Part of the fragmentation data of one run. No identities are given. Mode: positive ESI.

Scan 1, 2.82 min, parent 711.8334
199.0976/15;
226.1207/20;
279.8573/19;
286.1409/41;
319.1500/13;
363.2547/15;
390.2158/15;
423.6842/20;
441.0724/12;
450.3426/17;
456.2073/100;
457.2194/25;
458.2089/14;
464.5036/12;
469.5081/19;
484.2493/27;
525.2651/14;
545.3160/13;
549.1896/15;
561.2477/11;
569.2692/11;
580.9208/14;
593.2653/19;
603.7841/18;
639.6299/18;
709.3204/14;
709.8340/12;
711.8341/53

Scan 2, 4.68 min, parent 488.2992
115.0776/10;
124.0840/11;
137.9355/8;
155.0117/10;
181.0882/9;
185.1635/9;
221.9791/11;
229.1821/8;
252.0528/9;
256.1403/12;
264.9120/9;
274.0090/11;
288.0909/9;
291.0778/8;
292.0350/10;
305.2076/9;
310.2219/10;
312.9377/9;
326.9242/8;
331.1031/8;
341.2202/9;
385.1982/8;
395.2583/10;
396.9040/8;
400.3011/8;
452.2811/9;
470.3026/14;
488.2956/100

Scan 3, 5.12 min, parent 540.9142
95.0974/6;
121.0274/8;
136.0996/9;
152.9987/9;
200.9555/17;
202.9607/8;
210.0680/18;
226.0639/12;
257.2070/7;
274.0305/11;
289.0869/7;
289.9765/7;
291.0641/9;
352.9489/60;
353.9517/19;
354.9446/100;
355.9563/10;
356.9511/7;
358.2408/7;
379.0324/75;
379.1798/8;
380.0352/16;
381.0305/52;
382.0351/22;
401.4594/7;
444.9232/12;
538.9102/18;
540.9167/35

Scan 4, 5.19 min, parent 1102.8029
301.0440/3;
326.7155/4;
354.9559/5;
480.9695/3;
482.9704/4;
535.2158/3;
538.9116/11;
540.9136/75;
541.9180/20;
542.1129/4;
542.9155/41;
543.9174/27;
544.4806/6;
544.9162/11;
556.8698/4;
560.8961/47;
561.8976/14;
562.7548/4;
562.8959/100;
562.9927/4;
563.9008/26;
564.8906/47;
564.9554/6;
565.9001/10;
578.9070/5;
580.9125/4;
612.3666/4;
986.1232/4

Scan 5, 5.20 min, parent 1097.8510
249.1858/4;
318.3904/3;
345.1860/3;
360.6829/4;
361.7331/3;
408.0616/4;
486.8772/3;
536.6377/4;
538.9161/52;
539.9177/13;
540.8238/4;
540.9136/100;
541.0316/4;
541.4929/3;
541.9186/27;
542.9126/51;
543.0853/4;
543.9164/10;
552.2682/4;
557.0949/3;
560.8988/31;
561.8390/4;
561.9061/6;
562.8915/34;
563.8943/6;
563.9111/5;
578.9163/5;
864.7975/3

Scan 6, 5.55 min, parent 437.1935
95.0839/11;
119.0846/13;
120.0867/10;
135.0000/11;
178.0967/13;
202.9532/13;
210.9686/13;
244.2590/10;
246.2888/10;
260.1870/11;
263.0001/13;
267.1881/10;
269.0695/10;
274.9542/13;
277.2200/12;
284.0125/11;
294.9740/11;
304.1286/13;
306.1356/13;
318.1601/10;
339.1012/14;
352.1644/18;
355.2150/12;
361.7032/12;
363.2397/14;
381.1476/11;
391.1471/11;
437.1911/100

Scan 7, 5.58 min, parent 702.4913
106.0908/6;
111.1161/7;
142.9341/6;
165.1103/6;
268.2549/8;
287.1369/11;
288.2896/100;
289.2921/17;
290.2930/7;
340.9265/6;
376.8212/6;
381.0195/5;
399.0851/7;
400.1222/6;
437.1918/7;
451.1784/6;
461.1383/6;
468.9356/5;
495.0700/6;
500.1161/6;
505.9117/7;
510.9811/6;
520.9235/7;
542.9052/7;
573.0024/6;
596.7032/6;
610.3521/6;
643.8954/5

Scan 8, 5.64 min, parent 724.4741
158.9141/11;
176.1205/10;
204.8748/10;
215.1232/11;
244.0880/9;
291.0471/9;
295.1479/10;
352.9555/12;
371.1585/9;
409.1667/9;
411.9862/9;
430.1693/10;
432.1377/9;
435.2097/12;
435.4710/11;
436.0104/10;
437.1901/100;
438.1992/37;
439.2111/9;
459.9222/9;
477.1019/11;
518.9606/8;
537.1122/9;
583.0259/8;
585.1733/9;
683.2265/9;
684.3076/8;
689.2148/8

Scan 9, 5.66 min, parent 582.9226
137.0659/11;
148.0624/12;
153.0024/9;
210.0650/11;
224.8727/10;
279.2654/13;
299.1120/9;
308.9797/10;
315.0965/10;
321.1111/9;
352.9463/33;
353.9692/11;
354.9451/44;
355.9495/14;
379.0365/19;
381.0311/22;
382.0282/10;
394.0414/10;
468.9994/9;
471.1759/10;
489.2658/9;
525.6016/10;
538.9161/15;
540.9152/100;
541.8984/10;
541.9307/13;
542.9117/30;
543.9109/17

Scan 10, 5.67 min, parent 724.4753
164.9212/13;
171.1437/10;
210.0770/9;
224.1341/9;
264.2681/9;
304.2772/11;
310.2705/9;
312.0552/12;
318.8549/9;
330.0762/9;
337.3057/9;
339.2068/9;
351.1201/13;
405.8718/9;
411.2639/11;
419.1013/9;
427.1563/9;
437.1938/100;
438.1988/30;
439.1379/10;
439.1970/12;
465.1502/9;
477.1362/9;
488.2462/11;
507.0920/10;
540.9053/9;
622.9233/11;
680.8690/9

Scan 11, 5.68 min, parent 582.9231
120.0821/10;
128.8293/10;
139.1097/11;
142.9373/9;
181.0665/11;
184.1016/10;
200.9512/14;
202.9532/11;
209.0668/10;
303.0543/9;
335.1564/10;
352.9473/72;
352.9948/9;
353.9475/10;
354.9455/72;
379.0335/33;
381.0318/35;
382.0349/21;
393.9425/9;
459.9435/9;
460.7190/10;
538.9125/57;
538.9880/9;
540.9119/100;
541.0159/11;
541.9212/13;
542.9122/20;
543.9111/11

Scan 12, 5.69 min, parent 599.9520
140.0655/12;
144.0601/11;
149.0169/11;
200.9471/11;
210.0697/13;
228.9655/16;
246.9861/10;
280.9886/19;
288.2987/11;
310.2583/12;
323.1856/10;
337.2836/14;
352.9507/21;
353.0035/11;
353.9568/13;
354.9443/38;
363.1745/12;
379.0291/25;
457.9444/15;
487.1704/10;
508.1979/13;
538.9122/49;
539.9232/19;
540.9138/100;
541.7236/12;
541.9192/33;
542.9171/39;
543.9092/13

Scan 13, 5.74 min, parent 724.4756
184.0747/8;
185.0658/8;
229.7367/7;
304.2841/9;
306.2881/8;
308.2185/8;
310.2669/11;
353.1885/7;
357.1689/8;
371.9206/7;
382.9070/6;
437.1918/100;
438.1943/36;
452.9062/9;
455.1044/8;
456.1652/6;
470.9213/6;
488.2594/7;
531.0891/7;
563.8759/7;
567.0760/7;
576.9121/7;
585.2593/6;
589.9815/6;
590.1843/7;
600.1547/7;
657.3508/6;
676.2914/8

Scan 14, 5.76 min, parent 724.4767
118.0866/7;
216.0982/6;
235.0612/10;
289.2864/6;
306.2850/7;
307.2947/6;
308.1421/6;
308.2886/7;
310.2683/11;
314.9804/6;
321.1702/6;
324.1804/7;
325.7427/6;
328.8426/7;
367.2474/8;
377.0294/6;
413.1976/6;
426.9227/6;
437.1931/100;
437.4936/6;
438.1986/30;
439.1541/7;
439.1982/9;
441.1893/6;
468.7761/6;
541.5626/6;
544.0912/6;
545.2046/6

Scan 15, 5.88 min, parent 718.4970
87.1004/6;
122.0800/6;
123.0544/6;
142.9436/6;
151.0993/7;
159.0647/6;
184.0726/8;
256.2614/6;
288.2886/9;
304.1946/6;
304.2847/100;
305.2874/21;
341.2057/7;
402.2606/6;
417.1836/8;
419.2427/12;
422.8013/6;
437.1902/20;
439.1338/7;
454.1819/7;
454.8341/6;
488.0848/6;
526.2228/7;
536.8227/7;
575.4943/9;
577.5358/9;
589.0128/6;
716.3000/6

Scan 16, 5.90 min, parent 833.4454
147.1087/4;
152.1320/6;
165.0924/4;
184.0736/7;
210.0542/4;
237.1504/4;
253.7376/6;
303.1171/4;
303.2417/4;
305.2981/6;
307.1867/5;
320.8924/4;
337.1893/5;
417.1304/5;
419.2381/11;
423.1750/6;
435.0819/4;
437.1941/100;
437.3190/5;
438.0842/4;
438.1968/32;
438.2397/9;
439.2015/4;
453.1926/4;
487.3336/4;
553.1096/4;
582.2295/4;
582.7573/4

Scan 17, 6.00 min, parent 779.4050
160.8698/14;
184.0886/22;
221.0797/12;
222.8745/14;
227.2192/14;
251.7374/14;
288.2842/29;
292.8305/18;
303.2278/100;
303.2765/15;
304.2383/29;
321.2376/12;
351.2512/11;
365.2657/11;
367.2744/16;
395.3137/12;
399.1408/11;
403.1420/14;
420.2300/12;
422.0167/12;
424.1756/12;
437.1912/38;
550.1407/11;
574.1188/13;
600.1218/12;
608.0659/12;
641.5925/12;
738.3539/12

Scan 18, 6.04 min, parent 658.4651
80.0419/5;
136.0787/6;
164.9137/5;
165.1307/5;
204.0903/7;
205.0883/5;
226.2523/4;
238.8617/5;
242.2902/7;
244.2634/100;
245.2669/12;
264.2665/6;
270.1498/6;
274.8948/5;
279.7975/6;
303.2348/6;
335.1629/5;
347.0040/4;
394.3300/7;
435.2680/5;
437.1972/16;
437.2383/7;
441.2186/5;
484.8751/5;
500.2137/6;
511.1383/5;
567.1373/5;
567.2188/5

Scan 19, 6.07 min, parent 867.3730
123.0410/11;
137.0753/6;
139.0677/8;
174.8276/6;
181.0614/7;
241.0262/7;
335.2247/6;
337.2733/9;
353.1871/7;
437.1923/39;
437.2505/11;
438.1965/8;
453.1670/100;
454.1716/46;
454.2096/9;
455.0753/7;
455.1703/12;
456.1785/9;
502.9783/8;
527.2487/7;
551.8807/9;
571.9771/8;
573.0472/8;
604.5217/8;
604.5360/8;
605.5381/12;
606.5811/10;
607.5930/7

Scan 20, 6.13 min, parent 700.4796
115.0415/11;
119.0833/14;
164.9215/9;
227.2048/8;
235.2596/8;
256.0196/8;
268.1477/9;
268.2628/50;
269.2642/20;
283.6949/8;
285.3009/9;
286.2755/100;
287.2760/32;
288.2891/60;
289.2861/13;
306.8701/8;
312.9907/9;
318.9338/10;
365.1595/8;
379.2873/8;
397.7007/8;
424.7696/8;
426.0898/9;
437.1945/29;
437.2571/8;
439.2088/8;
516.9526/9;
538.1547/9

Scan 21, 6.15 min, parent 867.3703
119.0869/3;
203.1517/1;
222.8775/1;
228.1672/2;
281.1294/2;
336.0883/2;
338.2893/2;
339.1617/2;
384.8903/2;
422.5071/2;
431.3293/2;
437.1932/5;
438.1954/2;
449.2470/2;
453.1692/100;
453.2615/2;
454.0841/2;
454.1726/27;
455.1704/13;
456.1721/6;
456.2194/2;
480.7829/2;
549.2042/2;
589.0852/2;
592.5399/2;
605.5577/2;
647.6339/2;
731.7416/2

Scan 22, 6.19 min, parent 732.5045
106.0888/3;
119.0840/5;
136.0881/3;
138.0103/3;
184.0715/9;
197.1002/3;
197.8153/3;
213.2413/3;
267.2598/3;
282.2800/9;
283.2751/3;
300.2882/23;
301.2917/3;
303.1564/3;
309.3090/4;
316.1897/4;
316.3216/78;
316.3864/3;
317.3238/26;
318.3004/100;
319.3026/25;
321.2383/3;
321.3295/3;
386.8153/3;
437.1942/25;
438.2020/7;
466.7990/3;
488.2605/3

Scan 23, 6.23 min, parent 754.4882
184.0752/23;
241.2270/13;
264.1620/13;
295.9273/13;
303.1380/16;
311.1154/12;
320.2307/14;
337.1300/16;
337.1925/24;
337.2295/23;
339.1781/13;
343.1397/14;
369.0975/14;
430.0872/14;
433.0067/13;
437.1917/100;
437.3151/14;
438.1973/66;
438.2717/12;
439.1989/17;
445.1650/12;
446.3275/14;
453.1695/19;
489.1743/13;
529.0672/13;
552.8809/14;
561.2037/12;
641.2703/13

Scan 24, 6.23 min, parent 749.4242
85.0991/10;
111.1141/12;
135.1182/11;
149.0148/10;
155.1826/8;
184.0771/28;
185.0788/9;
249.9900/10;
282.0565/9;
286.9955/8;
298.1576/9;
332.3145/13;
337.1639/9;
337.2342/14;
337.2698/11;
338.1027/11;
381.2602/8;
403.0781/10;
437.1948/100;
438.1941/34;
470.1029/9;
476.5163/11;
521.2503/8;
561.3167/8;
565.0623/10;
604.5268/11;
609.8759/9;
664.2452/9

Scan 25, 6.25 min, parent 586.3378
109.1033/12;
119.0825/14;
137.1360/13;
218.9128/12;
233.1484/10;
244.2716/18;
254.2796/13;
266.2813/16;
274.2922/11;
276.9323/10;
284.2993/18;
285.1364/10;
287.1606/11;
308.2923/22;
311.2768/13;
318.3128/11;
326.3066/100;
327.3084/42;
337.2043/11;
344.1495/15;
356.8467/11;
361.2008/11;
395.0688/11;
414.0106/11;
423.0424/15;
438.8922/13;
478.3233/11;
487.1104/10

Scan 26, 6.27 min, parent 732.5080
119.0825/8;
184.0757/15;
184.9418/9;
192.9666/10;
228.9635/7;
265.2422/7;
271.2848/7;
300.2918/14;
304.1980/8;
316.3225/57;
317.3261/13;
318.3015/100;
319.2761/12;
319.3060/29;
320.3096/10;
325.1656/8;
337.2422/7;
340.2846/7;
340.9927/7;
369.3038/9;
428.1725/7;
437.1944/10;
438.1991/10;
510.9633/7;
526.4962/8;
561.0860/7;
577.2905/8;
629.8447/7

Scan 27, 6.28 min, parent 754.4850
184.0740/13;
184.1021/8;
185.0851/8;
246.0144/8;
265.9517/8;
282.2837/8;
285.3142/8;
287.1673/8;
336.3323/9;
337.2356/18;
338.1685/8;
340.2808/8;
343.1508/8;
349.0380/8;
405.1601/8;
416.7816/10;
432.8165/9;
437.1952/100;
438.1991/31;
439.2027/10;
453.1670/9;
465.1039/8;
494.4969/9;
515.1371/8;
519.0018/8;
522.2675/8;
530.0550/9;
663.2672/9

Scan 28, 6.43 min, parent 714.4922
61.0110/7;
133.0902/6;
139.1101/6;
170.1236/8;
175.1170/7;
184.0740/13;
190.1330/7;
239.0309/8;
239.1477/7;
264.2724/6;
265.2533/9;
273.1511/8;
273.3055/7;
282.2787/100;
283.2819/34;
285.2873/9;
300.2924/19;
301.2991/9;
302.3103/7;
437.1963/17;
439.1338/7;
471.2374/9;
510.0248/9;
539.1788/7;
540.9805/7;
567.8160/7;
577.5226/21;
641.3813/7

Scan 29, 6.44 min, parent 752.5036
184.0721/7;
225.2132/7;
268.2812/5;
287.1573/5;
291.2035/5;
316.3299/7;
322.2719/5;
337.2313/5;
337.4051/5;
338.3021/9;
355.1702/5;
358.9828/5;
397.1142/6;
422.8912/5;
432.1553/5;
437.1943/100;
438.1997/38;
438.2642/9;
439.1897/10;
494.4955/5;
495.5038/5;
514.0866/5;
586.1940/6;
596.2375/5;
610.4409/5;
645.9050/5;
648.6409/5;
663.1752/5

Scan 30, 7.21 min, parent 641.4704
81.0678/10;
146.9833/10;
188.0871/10;
199.1088/11;
262.1206/11;
264.2695/10;
284.2926/19;
317.2493/14;
321.2363/20;
322.2362/10;
326.1732/9;
329.1634/11;
341.1686/13;
343.1402/9;
343.2214/100;
344.2210/29;
344.3142/62;
345.2028/26;
345.2354/10;
347.2176/20;
347.2462/10;
348.2842/10;
352.1157/10;
355.1997/9;
365.1513/11;
366.2956/10;
373.1679/10;
492.8562/10

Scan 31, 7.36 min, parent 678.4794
89.0589/19;
115.0755/17;
131.0701/20;
133.0870/60;
165.0931/31;
176.0995/24;
177.1120/61;
184.0736/31;
193.1241/27;
196.2137/19;
209.1207/22;
211.1336/20;
222.1421/18;
235.1315/18;
241.1684/17;
247.2047/47;
248.2142/24;
266.1689/26;
273.2230/22;
284.1812/20;
291.2303/100;
292.2377/38;
335.2523/51;
341.3146/32;
380.2866/20;
409.2435/22;
518.4857/18;
678.4750/59

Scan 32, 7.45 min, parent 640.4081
95.9326/8;
97.0985/7;
107.0859/9;
131.0339/9;
135.0023/8;
149.0217/8;
164.0872/9;
184.0702/8;
205.2103/8;
264.2681/11;
266.2395/8;
271.6968/9;
282.2809/12;
305.1993/9;
331.2217/22;
339.2981/8;
343.2309/9;
356.2188/9;
361.3134/7;
363.2479/20;
371.2536/16;
379.0191/9;
395.3127/8;
487.2635/9;
546.3657/12;
621.6187/8;
637.4838/7;
640.4091/100

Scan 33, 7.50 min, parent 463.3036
95.0821/3;
98.0324/2;
99.0754/2;
111.0440/2;
111.0723/2;
112.0465/2;
124.0908/2;
127.0376/3;
141.0501/2;
156.0771/6;
183.1325/2;
184.0761/3;
186.1089/2;
189.0892/2;
191.0744/2;
198.9633/2;
199.0908/3;
215.0926/2;
217.1635/2;
229.1080/2;
236.0042/2;
272.0911/3;
327.1834/2;
337.1615/4;
377.1927/2;
391.2061/2;
442.8282/2;
463.3047/100

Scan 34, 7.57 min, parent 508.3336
111.0406/8;
124.9987/7;
134.0458/9;
142.0605/20;
156.0758/10;
163.1138/9;
191.1400/7;
196.0353/8;
199.0920/13;
201.1278/7;
231.0706/7;
233.0692/8;
258.0909/10;
266.8729/7;
292.2897/8;
293.2781/13;
308.0967/9;
319.2281/7;
327.2045/8;
327.3195/7;
337.7370/7;
367.3226/19;
380.0886/9;
388.7054/9;
420.1237/8;
421.2227/9;
482.3308/7;
508.3337/100

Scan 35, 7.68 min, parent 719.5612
95.0896/5;
104.1058/6;
111.1168/4;
121.1017/3;
123.1159/4;
184.0730/100;
185.0759/11;
208.0393/4;
264.2682/7;
284.0259/4;
333.7013/3;
336.2625/3;
366.2957/6;
367.0986/4;
367.2205/3;
375.2075/3;
377.2638/10;
379.2430/4;
393.3091/3;
419.1792/5;
420.2579/3;
421.2455/3;
577.5183/33;
578.5237/18;
579.5320/6;
642.8257/3;
690.4674/4;
719.5696/5

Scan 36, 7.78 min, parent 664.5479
95.0800/7;
113.0607/8;
141.8501/8;
157.8160/7;
169.0570/7;
242.2500/6;
264.2693/22;
289.2426/8;
294.1757/6;
302.1801/6;
311.1609/6;
311.2521/7;
319.2244/8;
321.2042/11;
321.2388/84;
322.2438/20;
343.2192/7;
359.2576/7;
363.2461/9;
364.2512/7;
366.2979/100;
366.3911/7;
367.3014/27;
502.4916/9;
503.5125/7;
520.5102/10;
521.5081/11;
548.3052/6

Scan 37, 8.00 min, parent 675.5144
144.0686/12;
164.9214/14;
184.0732/58;
204.0876/13;
237.1842/11;
264.2729/19;
269.1119/11;
291.2068/12;
307.1869/12;
319.1927/12;
321.1630/11;
321.2399/100;
322.2434/28;
323.2108/16;
325.1153/12;
347.2535/18;
348.2526/19;
348.2808/12;
349.1839/13;
349.2406/15;
350.2657/16;
363.2776/17;
366.2959/12;
370.2326/12;
377.2655/41;
378.2710/27;
392.3136/16;
407.3877/12

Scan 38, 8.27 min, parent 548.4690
88.0757/9;
102.0905/5;
106.0853/5;
107.0883/5;
143.0008/4;
163.1140/5;
184.0693/11;
196.0774/5;
218.9805/5;
219.1738/72;
220.1784/14;
235.1330/5;
248.2051/5;
249.1549/4;
250.1128/5;
264.2742/5;
267.1169/4;
270.2804/80;
271.2838/17;
291.1902/9;
305.2148/10;
331.9577/4;
485.4493/5;
492.3916/4;
533.2825/4;
545.3448/4;
546.4067/4;
548.4669/100

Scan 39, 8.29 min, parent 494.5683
108.0512/10;
118.0847/11;
140.0660/11;
143.0719/10;
149.0756/10;
165.0288/12;
165.0850/12;
169.0933/10;
184.0739/11;
189.1613/12;
193.1297/10;
221.1509/12;
223.1062/15;
224.1317/10;
226.2542/24;
227.2584/12;
255.1839/14;
261.9506/11;
267.0909/12;
298.3078/16;
321.2420/10;
323.1081/12;
350.2612/11;
364.2637/12;
377.9995/11;
380.3528/11;
457.3050/10;
494.5687/100

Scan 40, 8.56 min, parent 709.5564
133.0811/9;
159.0171/7;
163.1140/7;
184.0721/18;
185.0783/12;
186.0845/8;
230.0719/11;
253.2505/8;
279.7414/8;
286.3125/8;
300.2174/8;
305.2440/9;
305.2983/9;
325.0009/7;
327.2913/7;
349.2567/12;
351.2520/63;
352.2542/16;
353.2664/93;
354.2739/26;
355.2681/9;
359.2639/7;
377.2574/8;
378.3114/8;
379.2816/100;
380.2883/19;
447.3027/8;
546.5430/9

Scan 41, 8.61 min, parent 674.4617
89.0610/6;
184.0733/32;
186.0760/7;
219.1738/10;
267.1224/64;
268.1268/12;
319.2662/8;
323.1843/100;
324.1898/12;
349.2719/15;
350.2791/6;
369.2995/7;
375.2779/8;
379.2437/9;
379.2762/8;
415.1768/28;
416.1791/9;
433.1854/39;
434.1876/13;
471.2358/19;
472.2434/11;
473.2366/7;
489.2476/18;
490.2588/8;
527.3023/16;
528.3006/8;
545.3084/9;
583.3615/6

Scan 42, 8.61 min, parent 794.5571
91.0530/18;
121.0711/17;
128.1489/18;
140.0652/31;
168.0992/17;
184.0727/100;
264.2662/27;
421.2617/21;
451.7270/17;
495.4014/82;
496.4146/41;
509.3867/21;
518.4937/19;
535.4296/46;
536.4277/20;
605.5510/32;
606.5511/38;
617.5132/72;
618.5218/18;
619.5150/18;
635.4586/20;
635.5198/38;
636.4180/20;
653.5461/34;
654.5529/24;
677.4534/18;
698.5573/31;
758.5211/18

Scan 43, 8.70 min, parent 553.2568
104.0695/8;
119.0847/12;
169.0880/8;
210.1091/8;
236.1323/7;
255.1043/7;
262.3301/8;
264.2642/9;
265.1386/8;
270.2797/18;
273.1477/7;
286.3078/9;
298.3499/8;
301.2168/7;
311.2957/10;
312.3122/7;
313.3036/8;
315.1571/8;
427.3481/7;
471.3665/12;
472.3651/7;
497.2752/9;
507.3884/7;
511.4352/8;
550.5117/7;
550.6260/19;
551.6310/10;
553.2587/100

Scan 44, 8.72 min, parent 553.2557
104.0756/8;
119.0871/12;
120.0890/25;
121.0910/7;
144.0748/8;
161.0136/7;
164.9113/7;
184.0717/8;
195.1710/7;
253.0670/9;
264.2736/10;
265.1429/8;
283.2589/7;
286.3057/13;
298.3131/12;
299.1746/9;
309.2880/7;
311.2918/22;
324.1092/7;
380.2906/8;
419.1821/14;
420.1831/11;
471.3628/10;
497.2641/7;
550.6259/18;
551.4994/8;
551.6414/19;
553.2540/100

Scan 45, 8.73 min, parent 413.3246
81.0679/13;
83.0859/17;
101.0699/24;
109.0743/14;
109.0970/28;
111.0743/13;
116.0821/13;
118.0889/16;
122.9750/16;
123.1162/15;
125.0581/13;
125.0937/17;
130.1552/13;
134.0620/19;
151.1555/22;
153.0702/12;
153.0899/17;
164.1132/16;
177.1272/14;
181.1499/13;
186.0790/16;
203.1771/13;
238.1558/16;
301.1445/13;
333.2663/13;
343.1694/13;
394.3659/13;
413.3243/100

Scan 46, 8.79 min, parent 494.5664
96.0653/3;
97.0380/3;
109.0825/3;
116.0714/3;
133.0947/2;
173.1025/3;
188.0201/3;
196.0021/3;
206.0403/3;
213.1570/3;
215.1263/4;
227.0994/3;
227.1713/3;
227.2252/4;
239.1199/3;
239.1660/3;
242.2810/5;
251.2046/3;
264.2654/3;
265.2130/3;
270.3139/3;
272.1498/3;
299.7351/3;
462.4925/4;
476.4990/3;
477.8233/3;
492.3008/3;
494.5645/100

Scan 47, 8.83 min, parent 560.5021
93.0653/6;
118.0911/7;
125.0403/6;
131.0138/6;
156.1027/7;
178.0968/6;
184.0713/9;
208.1257/12;
270.2743/13;
275.1752/7;
275.2349/6;
281.2159/7;
285.0894/8;
286.3056/6;
291.1883/7;
291.2311/6;
298.3093/9;
322.2437/6;
329.1818/8;
335.2614/7;
359.4386/8;
361.2574/6;
377.2112/6;
397.3616/6;
420.8130/6;
423.3818/7;
543.5679/6;
560.5010/100

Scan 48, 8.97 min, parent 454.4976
85.0249/13;
101.0679/14;
109.1012/12;
119.0825/13;
123.1163/14;
132.0857/12;
134.1034/14;
140.0847/14;
172.1049/13;
177.0557/15;
184.0751/22;
198.2264/11;
226.2226/13;
226.2501/16;
240.2679/11;
254.2834/16;
264.2719/18;
283.3191/11;
295.3258/14;
297.2487/13;
317.1859/11;
368.3724/12;
394.2869/12;
397.3241/13;
436.4844/24;
438.4987/13;
452.5135/29;
454.4961/100

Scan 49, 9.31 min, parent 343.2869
77.0368/14;
95.0835/19;
97.0999/12;
98.9865/12;
105.0351/15;
124.9994/22;
131.0185/15;
135.1183/13;
151.1458/13;
153.1195/12;
165.0697/12;
184.0746/83;
185.0705/20;
205.1627/14;
208.2033/12;
231.1738/12;
241.2376/16;
249.1895/12;
249.2114/14;
250.1003/12;
257.2745/14;
264.2695/100;
277.2204/12;
286.2286/12;
296.3030/13;
298.3090/12;
306.1917/16;
325.3084/25

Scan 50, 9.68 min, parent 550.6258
97.0634/12;
101.0682/14;
105.0756/15;
109.0637/13;
113.1325/18;
127.0868/17;
136.1598/16;
139.0747/14;
155.0091/12;
171.0008/13;
178.0859/12;
179.1273/15;
184.0787/13;
184.1477/15;
201.0038/12;
207.1716/12;
267.2702/13;
270.2754/25;
297.1453/13;
311.2976/17;
323.1038/15;
371.3346/12;
411.3838/25;
505.2855/12;
514.4059/12;
535.5562/12;
548.3601/12;
550.6267/100

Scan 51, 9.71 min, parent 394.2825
81.0713/10;
83.0863/13;
91.0511/15;
96.0866/21;
108.0756/11;
109.0968/10;
117.0734/10;
124.0883/12;
124.9988/13;
130.0574/13;
138.0147/11;
153.1215/11;
177.1300/10;
184.0719/100;
186.9908/11;
187.1431/13;
221.2271/11;
223.1941/10;
224.1668/12;
257.1111/11;
260.1865/15;
264.0161/11;
264.2676/16;
306.3055/10;
323.2965/11;
347.3148/12;
377.3470/13;
392.2795/19

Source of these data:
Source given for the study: Homo sapiens
Instrument: maXis
Study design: Co-cultures of cystic fibrosis sputum samples with fermented food samples were grown in the WinCF system. Designs include fermented foods alone, sputum alone, sputum with food, and fermented foods at varying pH.
Material: fermented food
Food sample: FF6
Dataset: CF Sputum vs. Food
Repository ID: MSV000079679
